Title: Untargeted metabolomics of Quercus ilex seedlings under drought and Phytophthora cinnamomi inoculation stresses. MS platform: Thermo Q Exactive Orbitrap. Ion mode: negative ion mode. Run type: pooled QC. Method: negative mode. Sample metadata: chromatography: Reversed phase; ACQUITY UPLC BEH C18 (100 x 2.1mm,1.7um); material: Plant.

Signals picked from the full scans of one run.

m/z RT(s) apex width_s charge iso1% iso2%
430.928 676 8.7e5 141 - - -
353.215 676 1.4e6 18 - - -
78.959 677 2.2e6 4 - - -
555.284 677 1.7e6 4 1 28 -
112.982 677 2.2e6 5 - - -
115.921 678 5.0e6 2 - - -
144.923 679 3.2e6 3 - - -
459.327 679 7.9e5 3 1 33 -
483.273 681 2.2e6 4 1 26 5
453.926 681 7.9e5 138 - - -
131.944 682 1.7e6 31 - - -
144.923 683 2.8e6 2 - - -
113.989 683 7.3e6 14 - - -
144.923 684 3.1e6 2 - - -
78.959 685 2.3e6 4 - - -
505.332 685 1.6e6 3 1 35 -
573.319 685 1.4e6 2 1 34 -
115.921 687 5.0e6 16 - - -
112.982 687 2.2e6 11 - - -
78.959 688 2.3e6 4 - - -
112.982 689 2.1e6 7 - - -
91.004 689 2.1e6 1 - - -
144.923 690 3.0e6 6 - - -
294.953 690 2.0e6 159 - - -
555.284 690 2.3e6 4 1 29 -
724.872 690 1.3e6 134 - - -
459.327 691 1.0e6 3 1 33 -
505.332 691 8.0e5 2 1 33 -
571.288 693 1.5e6 5 1 24 -
650.868 694 2.4e6 135 1 14 7
144.923 694 3.0e6 3 - - -
339.199 695 5.4e6 10 1 22 5
449.312 697 1.3e6 4 1 32 -
337.205 697 2.6e6 6 1 20 -
385.938 697 9.1e5 143 - - -
91.004 698 2.5e6 11 - - -
483.273 698 1.5e6 5 1 27 -
113.989 700 6.8e6 10 - - -
656.885 700 2.1e6 134 - - -
786.843 700 1.1e6 112 - - -
452.923 701 8.3e6 141 - - -
446.906 701 5.6e6 145 - - -
514.893 701 4.7e6 141 - - -
588.897 702 4.1e6 135 - - -
112.982 704 2.1e6 12 - - -
144.923 706 2.7e6 16 - - -
91.004 706 2.5e6 5 - - -
718.855 708 1.7e6 133 - - -
91.004 709 2.6e6 8 - - -
362.941 709 2.3e6 139 - - -
317.951 712 1.3e6 143 - - -
509.288 712 4.6e6 5 1 28 6
721.571 712 1.3e6 2 1 40 -
653.583 712 1.3e6 2 1 44 -
739.529 712 7.7e5 2 1 63 -
112.981 715 2.3e6 6 - - -
381.231 717 1.2e6 7 1 24 -
115.921 718 4.2e6 5 - - -
492.362 718 1.6e6 5 - - -
520.910 718 5.5e6 141 - - -
112.982 718 2.1e6 9 - - -
559.346 718 1.4e6 4 1 37 10
491.359 719 4.6e6 5 - - -
91.004 720 2.8e6 15 - - -
113.989 721 7.0e6 9 - - -
144.923 722 2.2e6 47 - - -
112.982 722 2.1e6 7 - - -
112.982 723 2.0e6 2 - - -
582.880 726 3.5e6 138 1 13 -
112.982 727 2.4e6 4 - - -
113.989 728 7.5e6 13 - - -
519.405 729 4.3e6 3 1 34 7
473.399 729 2.6e6 3 1 31 7
587.393 729 1.1e6 3 1 34 -
115.921 729 4.5e6 41 - - -
131.944 729 1.6e6 71 - - -
91.004 730 2.5e6 1 - - -
112.982 732 2.2e6 8 - - -
78.959 732 3.3e6 10 - - -
91.004 733 2.5e6 5 - - -
112.982 734 2.3e6 8 - - -
91.004 738 2.2e6 2 - - -
684.832 740 8.5e5 96 - - -
91.004 742 2.6e6 31 - - -
112.982 742 2.4e6 12 - - -
616.845 749 1.1e6 102 - - -
112.982 752 2.5e6 9 - - -
112.982 755 2.5e6 9 - - -
746.803 755 1.0e6 82 - - -
112.982 756 2.3e6 2 - - -
594.864 756 1.4e6 101 - - -
321.210 757 1.1e6 9 - - -
814.790 757 7.9e5 88 - - -
112.982 758 2.8e6 7 - - -
542.839 761 7.8e5 45 - - -
548.857 764 8.6e5 86 - - -
390.901 764 6.0e6 103 - - -
458.889 764 4.0e6 102 - - -
526.876 764 2.4e6 103 - - -
678.815 764 1.1e6 96 - - -
232.944 765 8.8e6 114 - - -
78.959 765 4.5e6 14 - - -
144.999 765 1.1e6 60 - - -
226.966 765 4.5e6 90 - - -
181.976 765 8.7e5 137 - - -
159.979 766 1.4e6 71 - - -
588.847 766 1.3e6 92 - - -
300.932 767 2.9e6 104 - - -
442.873 768 1.2e6 61 - - -
464.854 768 9.5e5 68 - - -
520.859 769 2.0e6 93 - - -
352.903 769 1.5e6 71 - - -
186.939 769 9.7e5 88 - - -
322.914 770 9.1e6 107 - - -
112.982 771 2.7e6 6 - - -
91.004 771 2.3e6 1 - - -
113.989 771 8.7e6 39 - - -
99.006 772 1.4e6 142 - - -
527.446 773 3.4e6 3 1 39 10
112.982 773 2.7e6 7 - - -
91.004 773 2.3e6 10 - - -
306.898 774 1.1e6 59 - - -
600.829 774 9.6e5 56 - - -
532.841 775 1.1e6 60 - - -
374.885 775 1.6e6 59 - - -
610.827 776 9.9e5 77 - - -
78.959 777 4.3e6 10 - - -
112.982 778 2.7e6 8 - - -
284.916 779 2.5e6 70 - - -
594.813 779 7.7e5 56 - - -
78.959 779 4.6e6 4 - - -
129.976 780 1.2e6 75 - - -
378.918 782 8.0e6 151 - - -
452.872 782 3.0e6 90 - - -
526.824 782 9.9e5 18 - - -
260.916 782 1.2e6 73 - - -
582.830 782 8.2e5 12 - - -
712.838 782 7.8e5 104 - - -
316.897 782 5.4e6 44 - - -
384.884 782 4.1e6 70 - - -
508.876 782 2.4e6 10 - - -
576.863 782 1.8e6 10 - - -
644.850 782 1.2e6 9 - - -
458.837 782 8.8e5 33 - - -
204.030 782 1.3e6 98 - - -
390.850 783 1.1e6 33 - - -
440.889 783 3.1e6 10 - - -
178.949 784 1.1e6 16 - - -
362.902 784 1.0e6 27 - - -
394.891 784 8.3e5 11 - - -
110.976 784 7.0e6 58 - - -
248.909 784 6.8e6 17 - - -
146.923 784 8.0e5 76 - - -
160.976 785 3.5e6 106 - - -
514.842 785 1.3e6 11 - - -
304.914 785 4.5e6 12 - - -
406.880 785 7.8e5 10 - - -
372.901 785 3.1e6 11 1 9 -
402.884 785 2.1e6 13 - - -
446.855 785 1.8e6 11 1 7 -
132.868 785 1.1e6 11 - - -
175.959 786 1.6e6 17 - - -
192.929 786 1.1e6 104 - - -
527.446 787 2.5e6 3 1 32 8
396.867 787 1.0e6 46 - - -
336.895 787 8.0e5 9 - - -
378.867 787 1.7e6 12 - - -
368.868 787 1.0e6 16 - - -
334.897 788 1.6e6 9 - - -
202.918 788 1.3e6 10 - - -
404.883 788 1.1e6 12 - - -
190.891 788 1.1e6 8 - - -
179.014 788 1.1e6 8 - - -
144.904 788 9.1e5 8 - - -
91.004 788 2.3e6 9 - - -
340.863 788 9.1e5 9 - - -
198.922 788 3.4e6 11 - - -
180.862 788 9.7e5 11 - - -
146.901 788 8.0e5 9 - - -
192.993 789 7.7e6 6 - - -
78.959 789 6.1e6 9 - - -
188.894 789 1.2e6 7 - - -
206.973 789 4.4e6 6 - - -
154.933 789 2.5e6 10 - - -
200.919 789 1.9e6 11 - - -
266.910 789 1.8e6 11 - - -
328.880 789 1.4e6 11 - - -
268.907 789 1.0e6 10 - - -
136.872 789 1.4e6 7 - - -
190.928 789 1.4e6 11 - - -
134.875 789 1.2e6 7 - - -
110.943 789 1.1e6 10 - - -
173.926 789 1.0e6 11 - - -
156.930 790 1.5e6 10 1 17 69
78.959 790 6.9e6 2 - - -
272.876 791 9.6e5 8 - - -
264.934 791 1.3e6 9 - - -
197.963 792 7.4e6 6 - - -
208.917 792 3.3e6 13 - - -
204.888 792 1.8e6 8 - - -
325.184 792 4.8e6 5 1 21 5
294.915 792 2.7e6 17 - - -
311.168 792 1.5e6 5 - - -
206.885 792 1.4e6 7 1 17 58
240.943 792 1.3e6 13 - - -
250.894 792 1.3e6 8 - - -
297.153 792 1.0e6 5 - - -
260.888 792 1.0e6 5 - - -
180.922 792 8.5e5 15 - - -
78.959 792 8.2e6 5 - - -
310.880 792 1.5e6 13 - - -
300.881 792 1.2e6 13 - - -
252.891 792 8.4e5 8 - - -
166.994 793 4.7e6 7 - - -
154.973 793 3.1e6 7 - - -
520.909 793 1.3e6 1 - - -
266.919 793 1.3e6 3 - - -
115.996 793 9.6e5 6 - - -
112.414 793 9.3e5 5 - - -
248.080 794 5.1e6 3 2 30 -
278.899 794 3.4e6 7 - - -
346.886 794 1.5e6 12 - - -
302.865 794 9.7e5 7 - - -
164.927 794 4.1e6 5 - - -
246.852 794 3.3e6 2 - - -
191.946 794 1.6e6 4 - - -
252.845 794 8.7e5 2 - - -
196.856 794 8.4e5 4 - - -
194.859 794 8.2e5 5 - - -
243.917 794 8.0e5 4 - - -
248.849 794 3.7e6 2 - - -
250.847 794 2.3e6 2 - - -
166.924 794 1.4e6 4 - - -
171.833 794 1.1e6 3 - - -
213.910 794 1.0e6 3 - - -
292.905 794 8.1e5 4 - - -
396.955 795 1.9e6 2 - - -
240.933 795 1.6e6 3 - - -
309.901 795 1.1e6 2 - - -
232.915 795 9.0e5 4 - - -
232.833 795 8.3e5 3 - - -
136.891 795 7.8e6 3 - - -
135.895 795 3.6e6 3 - - -
113.557 795 2.9e6 2 - - -
176.826 795 2.9e6 2 - - -
231.884 795 2.8e6 1 - - -
112.417 795 2.8e6 5 - - -
146.966 795 2.1e6 5 - - -
113.555 795 1.9e6 3 - - -
178.963 795 1.9e6 4 - - -
132.900 795 1.6e6 3 - - -
137.892 795 1.2e6 3 - - -
233.882 795 1.2e6 3 - - -
79.957 795 1.1e6 1 - - -
262.769 795 1.0e6 2 - - -
169.834 795 9.7e5 2 - - -
260.772 795 8.5e5 2 - - -
155.865 795 6.6e6 2 - - -
112.419 795 2.2e6 2 - - -
216.898 795 1.7e6 4 - - -
154.869 795 1.5e6 2 - - -
353.840 795 1.2e6 3 - - -
167.837 795 1.0e6 2 - - -
157.862 795 1.0e6 2 - - -
230.905 795 9.0e5 3 - - -
156.895 795 8.5e5 2 - - -
104.954 795 8.5e5 4 - - -
255.822 795 8.5e5 2 - - -
230.836 795 7.7e5 3 - - -
201.802 796 7.9e6 2 - - -
125.001 796 7.4e6 4 - - -
154.928 796 7.0e6 3 - - -
230.934 796 5.8e6 3 - - -
246.950 796 3.8e6 3 - - -
277.821 796 3.4e6 2 - - -
244.940 796 3.2e6 2 - - -
160.842 796 2.8e6 2 - - -
132.946 796 2.7e6 2 - - -
162.839 796 2.7e6 1 - - -
156.925 796 2.5e6 3 - - -
208.952 796 1.7e6 3 - - -
154.898 796 1.4e6 2 - - -
175.981 796 1.4e6 2 - - -
222.829 796 1.3e6 1 - - -
119.946 796 1.3e6 3 - - -
126.953 796 1.2e6 3 - - -
92.928 796 1.2e6 2 - - -
268.870 796 1.0e6 3 - - -
94.981 796 9.5e5 2 - - -
181.917 796 8.7e5 3 - - -
108.996 796 8.5e5 3 - - -
164.836 796 7.9e5 2 - - -
293.783 796 7.8e5 2 - - -
193.815 796 4.3e6 2 - - -
181.947 796 2.9e6 3 - - -
207.837 796 1.8e6 1 - - -
102.957 796 1.8e6 5 - - -
205.839 796 1.7e6 1 - - -
111.975 796 1.6e6 2 - - -
112.420 796 1.4e6 3 - - -
328.911 796 1.3e6 2 - - -
274.887 796 1.2e6 3 - - -
126.905 796 1.2e6 3 - - -
123.012 796 9.5e5 4 - - -
224.827 796 9.4e5 1 - - -
159.965 796 8.5e5 3 - - -
158.991 796 8.2e5 4 - - -
350.893 796 7.9e5 3 - - -
351.843 796 2.1e6 3 - - -
113.571 796 1.2e6 5 - - -
112.405 796 1.1e6 5 - - -
112.422 796 7.7e5 3 - - -
305.049 797 1.4e6 4 - - -
287.038 797 1.2e6 3 - - -
382.939 797 1.9e6 2 - - -
396.955 797 1.5e6 2 - - -
330.921 797 1.2e6 2 - - -
478.922 797 7.9e5 3 - - -
384.935 797 2.8e6 2 - - -
113.558 797 2.8e6 3 - - -
425.909 797 1.2e6 1 - - -
289.934 797 9.0e5 3 - - -
184.944 798 8.9e5 12 - - -
316.853 798 8.1e5 9 - - -
174.956 798 7.1e6 6 1 5 -
336.887 798 2.7e6 11 - - -
212.938 798 1.3e6 10 - - -
198.895 798 1.0e6 9 - - -
91.004 798 2.9e6 8 - - -
178.978 798 1.5e6 11 - - -
110.985 798 1.4e6 15 - - -
284.916 799 2.8e6 9 - - -
434.864 799 1.4e6 15 - - -
387.114 799 7.6e6 2 - - -
293.049 799 3.9e6 1 - - -
289.033 799 2.8e6 1 - - -
254.926 799 1.4e6 3 - - -
277.033 799 1.3e6 9 - - -
133.014 799 1.3e6 1 - - -
220.054 799 1.1e6 32 - - -
117.929 799 2.3e6 45 - - -
398.857 799 7.8e5 7 - - -
173.045 799 1.4e6 21 - - -
330.870 800 1.4e6 11 - - -
198.918 800 3.4e6 26 - - -
101.024 800 1.5e6 16 - - -
232.902 800 8.6e5 12 - - -
270.889 800 8.5e5 10 - - -
250.944 800 8.2e5 8 - - -
314.905 800 6.7e6 29 - - -
184.957 800 9.1e5 9 - - -
387.114 801 2.2e6 2 - - -
132.868 801 1.3e6 10 - - -
134.865 801 7.8e5 12 - - -
221.947 802 6.6e6 15 - - -
227.913 802 1.6e6 15 - - -
367.816 803 9.3e5 17 - - -
125.024 804 4.5e6 8 - - -
315.845 804 1.9e6 32 - - -
109.029 804 1.9e6 35 - - -
412.882 805 2.1e6 28 - - -
98.974 805 1.8e6 60 - - -
123.009 805 1.1e6 89 - - -
358.819 806 9.4e5 33 - - -
125.024 807 4.4e6 3 - - -
292.923 807 3.7e6 39 - - -
345.834 807 2.1e6 30 - - -
147.030 807 9.6e5 27 - - -
247.858 808 5.4e6 38 - - -
142.975 809 3.9e6 58 - - -
391.840 809 9.3e5 40 - - -
293.863 810 3.4e6 36 - - -
145.931 810 2.4e6 26 - - -
443.812 810 1.9e6 25 - - -
465.794 810 1.2e6 27 - - -
110.976 811 6.7e6 7 - - -
89.024 811 1.7e6 24 - - -
256.874 811 7.9e5 34 - - -
137.024 811 1.2e6 79 - - -
100.933 812 2.3e6 2 - - -
100.933 814 2.3e6 3 - - -
112.982 815 2.2e6 5 - - -
113.989 816 7.4e6 6 - - -
101.024 817 1.1e6 4 - - -
112.982 817 2.1e6 3 - - -
112.981 818 2.3e6 2 - - -
100.933 819 2.3e6 9 - - -
125.024 820 3.7e6 2 - - -
101.024 821 1.1e6 17 - - -
125.024 821 4.2e6 4 - - -
112.982 824 2.2e6 5 - - -
89.024 824 1.5e6 68 - - -
112.982 824 2.3e6 8 - - -
125.024 826 3.6e6 2 - - -
194.937 826 1.9e6 57 - - -
241.883 826 9.1e5 48 - - -
125.024 828 3.8e6 4 - - -
112.982 831 2.0e6 7 - - -
125.024 832 3.2e6 4 - - -
125.024 836 3.0e6 2 - - -
